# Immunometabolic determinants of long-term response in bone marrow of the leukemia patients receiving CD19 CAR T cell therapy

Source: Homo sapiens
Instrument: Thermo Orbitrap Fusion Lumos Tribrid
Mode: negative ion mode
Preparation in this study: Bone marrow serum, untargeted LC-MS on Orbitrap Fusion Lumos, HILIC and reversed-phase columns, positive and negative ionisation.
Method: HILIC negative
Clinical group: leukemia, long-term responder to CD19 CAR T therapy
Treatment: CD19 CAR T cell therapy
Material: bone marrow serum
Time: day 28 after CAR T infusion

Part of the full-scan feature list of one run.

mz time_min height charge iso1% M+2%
608.3578 4.71 2.2e5 - - -
201.1132 4.71 1.2e5 - - -
201.0264 4.71 7.4e4 - - -
311.1854 4.71 7.0e4 - - -
209.0455 4.72 7.2e5 1 11 -
89.0130 4.72 1.3e5 - - -
356.1717 4.73 8.9e4 - - -
128.0353 4.74 9.6e4 - - -
157.0368 4.74 7.0e4 - - -
115.0149 4.74 6.8e4 - - -
584.3474 4.76 8.3e4 - - -
264.0725 4.76 6.8e4 - - -
178.2962 4.77 1.5e5 - - -
607.3456 4.77 1.1e5 - - -
609.3610 4.77 8.4e4 - - -
149.9447 4.77 7.7e4 - - -
114.9363 4.78 1.6e5 - - -
165.0768 4.80 3.7e5 - - -
630.3423 4.80 6.8e4 - - -
251.1289 4.81 1.2e5 - - -
411.2027 4.82 9.8e4 - - -
612.2622 4.83 9.1e4 - - -
531.3058 4.83 7.2e4 - - -
139.0149 4.83 6.9e4 - - -
177.0227 4.84 2.6e5 - - -
273.0075 4.84 2.1e5 - - -
532.3000 4.84 8.0e4 - - -
585.3529 4.86 1.3e5 - - -
251.1136 4.86 8.6e4 - - -
103.9567 4.86 7.9e4 - - -
194.0458 4.86 7.2e4 - - -
241.1810 4.88 7.1e4 - - -
111.0312 4.89 1.2e5 - - -
97.0407 4.90 7.9e4 - - -
558.3285 4.91 1.0e5 - - -
179.0381 4.93 3.3e5 - - -
159.0564 4.93 2.0e5 - - -
194.9886 4.93 1.1e5 - - -
178.2987 4.93 8.8e4 - - -
123.9020 4.93 2.0e5 - - -
219.0775 4.93 1.5e5 - - -
156.9909 4.93 9.1e4 - - -
761.5825 4.93 7.8e4 - - -
257.2393 4.93 6.6e4 - - -
265.0748 4.94 2.6e5 - - -
365.2676 4.94 6.9e4 - - -
159.0299 4.95 9.3e4 - - -
251.0786 4.96 7.4e5 1 10 -
375.1791 4.96 7.7e4 - - -
508.3412 4.97 4.8e5 - - -
263.9399 4.97 1.6e5 - - -
142.0202 4.97 1.0e5 - - -
506.3254 5.00 3.3e5 1 29 -
557.3214 5.00 3.1e5 - - -
509.3445 5.00 1.3e5 - - -
581.3223 5.00 8.6e4 - - -
269.0819 5.00 8.3e4 - - -
602.3475 5.01 3.0e5 1 39 -
498.2900 5.01 2.3e5 1 34 -
197.0316 5.01 1.5e5 - - -
581.3660 5.04 3.7e5 - - -
530.3024 5.04 2.6e5 - - -
125.0356 5.04 1.6e5 - - -
598.3735 5.04 1.4e5 - - -
173.0819 5.04 8.8e4 - - -
132.8678 5.04 8.7e4 - - -
172.0880 5.04 8.2e4 - - -
540.2643 5.04 7.3e4 - - -
96.0284 5.04 6.5e4 - - -
464.3148 5.05 6.8e4 - - -
125.8999 5.06 8.8e4 - - -
110.0360 5.07 8.2e4 - - -
95.0251 5.08 1.1e6 - - -
185.0432 5.10 1.0e5 - - -
269.6282 5.10 9.0e4 - - -
218.0822 5.12 1.4e5 - - -
120.0203 5.15 2.4e5 - - -
453.1772 5.15 1.3e5 1 26 -
164.0577 5.16 2.4e5 - - -
154.0986 5.16 2.3e5 - - -
341.9661 5.18 3.6e5 1 18 -
407.1691 5.18 1.0e5 - - -
106.0410 5.21 1.0e6 - - -
121.0658 5.21 1.0e5 - - -
279.6142 5.23 8.6e4 - - -
787.5981 5.27 8.7e4 - - -
329.1906 5.27 7.8e4 - - -
507.2734 5.28 6.8e4 - - -
687.5454 5.29 1.2e5 1 42 -
685.5300 5.29 9.5e4 - - -
553.3349 5.29 9.4e4 - - -
475.2090 5.29 8.3e4 - - -
164.0798 5.29 6.9e4 - - -
759.5668 5.30 6.4e5 1 47 -
157.0619 5.31 7.0e5 1 7 -
137.0356 5.31 1.3e5 - - -
747.5674 5.31 9.7e4 1 43 -
733.5512 5.32 3.9e5 1 48 -
436.2839 5.32 7.6e4 - - -
411.2027 5.33 1.8e5 1 19 -
731.5363 5.33 9.1e4 - - -
527.3191 5.34 8.5e4 - - -
603.4278 5.35 1.1e5 - - -
556.3313 5.36 3.0e5 1 26 -
465.2861 5.36 1.4e5 - - -
540.3675 5.36 7.6e4 - - -
201.0349 5.37 6.7e5 1 17 -
172.9579 5.37 2.6e5 - - -
469.1720 5.37 2.3e5 1 31 -
262.9864 5.37 2.0e5 - - -
285.1261 5.37 1.4e5 - - -
601.4122 5.37 7.4e4 - - -
273.1344 5.37 7.0e4 - - -
526.3155 5.37 3.3e5 - - -
226.0567 5.37 2.6e5 - - -
477.2821 5.37 1.9e5 - - -
561.1154 5.37 1.7e5 1 32 -
464.3150 5.37 1.4e5 - - -
310.1159 5.37 7.4e4 - - -
538.3519 5.38 3.1e5 1 31 -
524.2788 5.38 7.7e4 - - -
157.0367 5.39 7.4e5 - - -
251.0771 5.39 3.0e5 - - -
209.0666 5.39 1.7e5 - - -
334.1192 5.39 1.5e5 - - -
248.0800 5.39 1.5e5 2 21 -
327.1451 5.39 9.4e4 - - -
232.9247 5.39 7.0e4 - - -
217.0424 5.40 1.1e6 1 17 -
335.1157 5.40 5.5e5 1 15 -
333.0224 5.40 2.3e5 - - -
245.1031 5.40 1.1e5 - - -
114.0308 5.40 8.7e4 - - -
173.0455 5.40 7.7e4 - - -
285.0979 5.40 6.8e4 - - -
277.0540 5.41 8.8e5 1 11 -
327.1298 5.41 3.5e5 - - -
500.2788 5.41 2.6e5 - - -
419.3019 5.41 1.4e5 - - -
286.1525 5.41 9.4e4 - - -
97.0043 5.41 7.6e4 - - -
652.3704 5.41 7.0e4 - - -
259.1186 5.41 6.9e4 - - -
206.0822 5.42 7.7e5 - - -
157.0507 5.42 9.0e4 - - -
490.3542 5.42 7.0e4 - - -
207.0855 5.43 8.3e5 1 9 -
206.0670 5.43 3.0e5 - - -
447.3331 5.43 2.8e5 1 26 -
608.3941 5.43 1.4e5 - - -
628.3625 5.43 1.2e5 1 39 -
186.0408 5.43 1.0e5 - - -
143.0350 5.43 9.1e4 - - -
330.0261 5.43 7.9e4 - - -
223.0882 5.44 4.0e5 - - -
626.3473 5.44 3.1e5 1 31 -
236.0929 5.44 2.9e5 1 15 -
457.2448 5.44 1.6e5 1 30 -
253.0930 5.44 1.5e5 - - -
202.1084 5.44 1.2e5 - - -
163.0652 5.44 1.1e5 - - -
203.0462 5.44 9.4e4 - - -
165.0655 5.44 8.5e4 - - -
217.1082 5.44 8.3e4 - - -
136.0153 5.44 7.0e4 - - -
187.1339 5.44 6.9e4 - - -
183.1027 5.44 6.8e4 - - -
299.0807 5.44 6.7e4 - - -
199.1704 5.44 6.5e4 - - -
528.3101 5.45 4.8e5 1 29 -
606.3772 5.45 1.2e5 - - -
171.0663 5.45 7.5e4 - - -
223.1064 5.45 6.9e4 - - -
604.3623 5.46 7.5e5 1 32 -
193.0700 5.46 2.4e5 - - -
192.0666 5.46 2.2e5 - - -
530.3254 5.46 1.4e5 1 36 -
100.0040 5.46 7.2e4 - - -
161.0456 5.47 1.7e5 - - -
145.0506 5.47 1.0e5 - - -
600.3319 5.47 9.0e4 - - -
173.0720 5.47 8.4e4 - - -
497.1676 5.47 6.9e4 - - -
568.3625 5.48 5.3e5 1 30 -
110.0441 5.48 1.6e5 - - -
337.1869 5.48 6.8e4 - - -
170.0823 5.48 6.5e4 - - -
464.3150 5.49 5.7e5 - - -
494.3256 5.49 1.7e5 1 30 -
561.3801 5.50 3.5e5 1 35 -
462.2995 5.50 2.8e5 - - -
495.2734 5.50 1.3e5 - - -
566.3465 5.50 1.0e5 - - -
130.0873 5.50 9.7e4 - - -
135.0121 5.51 7.3e5 - - -
172.0979 5.51 4.6e5 1 8 -
178.2956 5.51 3.6e5 - - -
81.0458 5.51 3.5e5 - - -
537.3317 5.51 3.1e5 1 27 -
566.3831 5.51 2.9e5 1 36 -
576.3315 5.51 2.9e5 1 19 -
530.3024 5.51 2.2e5 1 27 30
524.2789 5.51 1.8e5 - - -
283.1035 5.51 1.5e5 - - -
158.0823 5.51 1.4e5 - - -
179.0561 5.51 1.3e5 - - -
98.0360 5.51 1.2e5 - - -
159.0663 5.51 1.2e5 - - -
78.9590 5.51 1.1e5 - - -
138.0309 5.51 1.0e5 - - -
138.5864 5.51 9.9e4 - - -
138.5898 5.51 9.0e4 - - -
432.9540 5.51 8.4e4 - - -
201.0769 5.51 7.9e4 - - -
152.1168 5.51 7.9e4 - - -
97.0659 5.51 6.7e4 - - -
287.9755 5.51 6.5e4 - - -
436.2838 5.52 9.1e5 1 21 -
500.2789 5.52 6.6e5 1 25 -
540.3314 5.52 5.4e5 1 27 -
397.2234 5.52 3.5e5 - - -
636.3506 5.52 2.1e5 1 25 -
178.2983 5.52 1.9e5 - - -
557.3208 5.52 1.8e5 1 23 -
598.3736 5.52 1.3e5 - - -
293.0492 5.52 1.0e5 - - -
478.2943 5.53 1.0e6 1 23 -
466.2942 5.53 1.6e5 - - -
540.3677 5.54 5.7e5 1 26 -
466.3305 5.54 2.5e5 - - -
487.3280 5.54 1.7e5 - - -
350.1512 5.54 1.1e5 - - -
476.2787 5.55 1.1e6 1 24 -
265.0190 5.55 3.7e5 1 11 -
526.2945 5.55 2.0e5 1 22 -
108.0203 5.55 2.0e5 - - -
152.0232 5.55 2.0e5 - - -
215.0327 5.55 1.6e5 - - -
570.3417 5.55 1.5e5 1 25 -
142.0662 5.55 7.4e4 - - -
452.2787 5.56 9.9e5 1 25 -
524.2787 5.57 7.4e5 1 30 -
214.0217 5.57 2.0e5 - - -
407.1692 5.57 7.0e4 - - -
290.9688 5.57 6.7e4 - - -
109.0441 5.57 6.6e4 - - -
250.9514 5.57 4.9e5 1 10 -
502.2936 5.57 2.5e5 - - -
186.0560 5.57 8.4e4 - - -
263.9497 5.57 6.9e4 - - -
160.9356 5.58 2.0e5 - - -
134.8946 5.58 2.0e5 - - -
273.0075 5.58 9.7e4 - - -
467.1563 5.58 7.6e4 - - -
389.1819 5.60 2.2e5 1 26 -
583.2573 5.61 1.1e5 1 43 -
474.2630 5.62 1.2e5 - - -
441.1771 5.63 4.3e5 1 19 -
465.3223 5.64 9.6e4 - - -
320.1140 5.64 7.3e4 - - -
293.0127 5.64 6.9e4 - - -
73.0297 5.66 8.6e5 - - -
457.2366 5.66 5.3e5 1 23 -
273.0005 5.66 9.6e4 - - -
160.9987 5.66 8.5e4 - - -
181.0004 5.66 7.6e4 - - -
142.9986 5.66 6.8e4 - - -
104.0434 5.68 7.5e5 1 15 -
229.0693 5.68 4.5e5 1 12 -
281.0878 5.68 1.7e5 1 13 -
435.2520 5.68 1.4e5 - - -
245.0931 5.68 8.1e4 - - -
271.9993 5.69 9.2e5 - - -
185.0431 5.69 4.2e5 1 8 -
581.2414 5.69 3.1e5 1 36 -
570.3420 5.69 2.8e5 1 29 -
277.0053 5.69 2.3e5 - - -
188.0177 5.69 1.3e5 - - -
215.0731 5.69 1.2e5 - - -
241.0749 5.69 1.2e5 - - -
261.0292 5.69 1.1e5 - - -
226.9785 5.69 9.5e4 - - -
213.0380 5.69 8.2e4 - - -
286.9509 5.69 7.5e4 - - -
496.3049 5.69 7.1e4 - - -
433.2363 5.70 7.8e5 1 21 -
441.1769 5.70 2.3e5 - - -
185.9626 5.70 1.7e5 - - -
349.1294 5.70 1.3e5 - - -
116.9324 5.70 7.8e4 - - -
409.2363 5.71 2.0e5 1 21 -
118.9269 5.71 9.7e4 - - -
195.9058 5.71 6.6e4 - - -
510.2534 5.72 8.1e5 1 28 -
343.1400 5.72 1.6e5 - - -
295.6245 5.72 1.2e5 - - -
532.2358 5.72 1.0e5 - - -
272.8832 5.73 2.3e5 - - -
114.9340 5.73 1.7e5 - - -
609.3652 5.73 1.2e5 - - -
305.1607 5.73 9.9e4 - - -
141.0921 5.73 9.7e4 - - -
194.9058 5.74 4.5e5 - - -
232.9247 5.74 3.0e5 - - -
208.9346 5.74 2.0e5 - - -
236.9529 5.74 1.7e5 - - -
286.9119 5.74 1.1e5 - - -
227.1037 5.74 8.2e4 - - -
292.8915 5.74 7.5e4 - - -
407.2207 5.74 6.7e4 - - -
224.0789 5.74 4.7e5 1 8 -
469.1717 5.74 1.3e5 - - -
427.1800 5.74 1.2e5 - - -
235.9536 5.74 1.1e5 - - -
146.9659 5.74 1.0e5 - - -
256.9610 5.74 9.3e4 - - -
313.9311 5.74 8.8e4 - - -
210.9315 5.74 8.1e4 - - -
348.1779 5.74 7.8e4 - - -
314.9292 5.74 7.5e4 - - -
254.0631 5.74 7.2e4 - - -
180.0527 5.74 7.2e4 - - -
178.0510 5.75 3.3e5 - - -
457.2365 5.75 2.4e5 - - -
465.2496 5.75 1.2e5 - - -
497.2760 5.76 5.5e5 1 27 -
511.3027 5.76 1.5e5 - - -
313.1195 5.76 1.2e5 - - -
548.2327 5.76 1.1e5 - - -
506.2657 5.76 8.8e4 - - -
161.0819 5.76 8.3e4 - - -
533.2852 5.76 7.5e4 - - -
255.6308 5.76 7.0e4 - - -
530.3103 5.77 3.1e5 1 30 -
506.3490 5.77 2.3e5 1 28 -
147.0663 5.77 1.0e5 - - -
507.2239 5.78 3.4e5 1 33 -
499.2917 5.78 1.6e5 - - -
172.9579 5.79 5.0e5 - - -
269.1506 5.79 1.1e5 - - -
305.0601 5.79 8.0e4 - - -
217.0030 5.80 5.8e5 1 7 -
328.1623 5.80 3.7e5 2 41 -
196.9943 5.80 3.2e5 - - -
154.9474 5.80 1.4e5 - - -
154.0371 5.80 1.4e5 - - -
111.0312 5.80 1.2e5 - - -
583.2572 5.80 1.2e5 1 37 -
193.0619 5.80 9.2e4 - - -
254.9610 5.80 8.0e4 - - -
103.0435 5.81 2.8e5 - - -
123.0200 5.81 1.6e5 - - -
221.0307 5.81 1.1e5 - - -
310.1872 5.81 1.0e5 - - -
295.1147 5.81 8.7e4 - - -
269.1355 5.81 7.8e4 - - -
409.2365 5.81 7.3e4 - - -
134.0472 5.81 6.8e4 - - -
266.1609 5.82 1.2e5 - - -
530.3104 5.83 3.3e5 1 28 -
465.2497 5.83 2.0e5 - - -
190.0544 5.83 1.9e5 - - -
234.9758 5.83 1.2e5 - - -
76.9700 5.83 8.3e4 - - -
166.0179 5.83 1.7e5 - - -
96.9763 5.83 9.0e4 - - -
587.3840 5.83 7.1e4 - - -
208.9346 5.84 3.9e5 - - -
506.2658 5.84 2.6e5 1 34 26
210.9315 5.84 1.6e5 - - -
511.3029 5.84 1.4e5 - - -
548.2330 5.84 9.2e4 - - -
595.3864 5.84 8.7e4 - - -
117.9286 5.85 3.9e5 1 7 -
146.9659 5.85 1.8e5 - - -
114.9341 5.85 1.7e5 - - -
239.0093 5.85 1.5e5 - - -
323.0541 5.85 9.9e4 - - -
213.8798 5.85 7.5e4 - - -
160.9356 5.86 2.5e5 - - -
119.9469 5.86 1.7e5 - - -
236.9529 5.86 1.6e5 - - -
349.1294 5.86 1.2e5 - - -
79.9573 5.86 9.1e4 - - -
313.2386 5.86 8.1e4 - - -
216.8538 5.86 8.0e4 - - -
161.9137 5.86 7.9e4 - - -
174.0458 5.86 6.9e4 - - -
238.9129 5.86 6.8e4 - - -
124.9914 5.87 1.0e6 - - -
307.1189 5.87 1.0e6 1 16 -
263.9498 5.87 8.6e5 1 8 28
132.9002 5.87 8.3e5 - - -
153.8686 5.87 6.0e5 - - -
176.0387 5.87 5.5e5 - - -
159.1027 5.87 5.5e5 1 9 -
511.2553 5.87 5.2e5 1 25 -
155.8657 5.87 3.9e5 - - -
194.9059 5.87 3.8e5 - - -
484.2841 5.87 3.5e5 1 30 29
